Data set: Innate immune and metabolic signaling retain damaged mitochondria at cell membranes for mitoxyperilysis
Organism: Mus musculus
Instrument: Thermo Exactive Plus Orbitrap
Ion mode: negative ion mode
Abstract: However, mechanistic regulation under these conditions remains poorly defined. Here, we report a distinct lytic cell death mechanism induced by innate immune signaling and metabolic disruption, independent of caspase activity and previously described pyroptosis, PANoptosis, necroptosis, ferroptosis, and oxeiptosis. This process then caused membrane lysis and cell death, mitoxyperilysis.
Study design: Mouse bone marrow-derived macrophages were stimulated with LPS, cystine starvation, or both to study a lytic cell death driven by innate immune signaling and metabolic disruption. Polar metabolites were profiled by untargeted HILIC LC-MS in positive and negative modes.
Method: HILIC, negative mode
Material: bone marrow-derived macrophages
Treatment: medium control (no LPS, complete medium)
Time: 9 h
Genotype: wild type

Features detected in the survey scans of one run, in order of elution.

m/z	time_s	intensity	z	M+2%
65.0141	2516	1.5e5	-	-
100.0041	2516	1.5e5	-	-
65.9981	2516	1.3e5	-	-
72.0088	2516	1.2e5	-	-
241.1809	2516	1.2e5	-	-
227.1653	2516	9.1e4	1	-
255.1966	2516	7.8e4	-	-
213.1496	2516	7.6e4	-	-
108.0204	2516	7.1e4	-	-
229.1808	2516	6.5e4	-	-
123.0201	2516	6.2e4	-	-
129.0306	2516	6.0e4	-	-
285.2070	2516	5.9e4	-	-
155.0463	2516	5.8e4	-	-
141.0306	2516	5.5e4	-	-
283.1913	2516	4.4e4	-	-
101.0357	2516	4.4e4	-	-
87.0198	2516	4.2e4	-	-
313.2384	2518	2.0e5	-	-
122.0361	2518	1.5e5	-	-
243.1964	2518	1.2e5	-	-
315.2542	2518	1.0e5	-	-
137.0357	2518	8.9e4	-	-
311.2226	2518	7.2e4	-	-
96.9601	2518	6.8e4	-	-
257.2121	2518	6.5e4	-	-
152.0466	2518	6.2e4	-	-
248.0797	2518	5.5e4	-	-
140.0466	2518	5.4e4	-	-
115.0513	2518	4.6e4	-	-
197.1547	2518	4.3e4	-	-
138.0310	2518	4.2e4	-	-
119.0251	2518	4.1e4	-	-
199.1705	2521	1.4e6	1	-
311.1688	2521	1.3e6	-	-
325.1845	2521	1.1e6	-	-
265.1478	2521	1.0e6	-	-
297.2436	2521	9.5e5	1	-
213.1862	2521	9.4e5	1	-
109.0408	2521	7.3e5	-	-
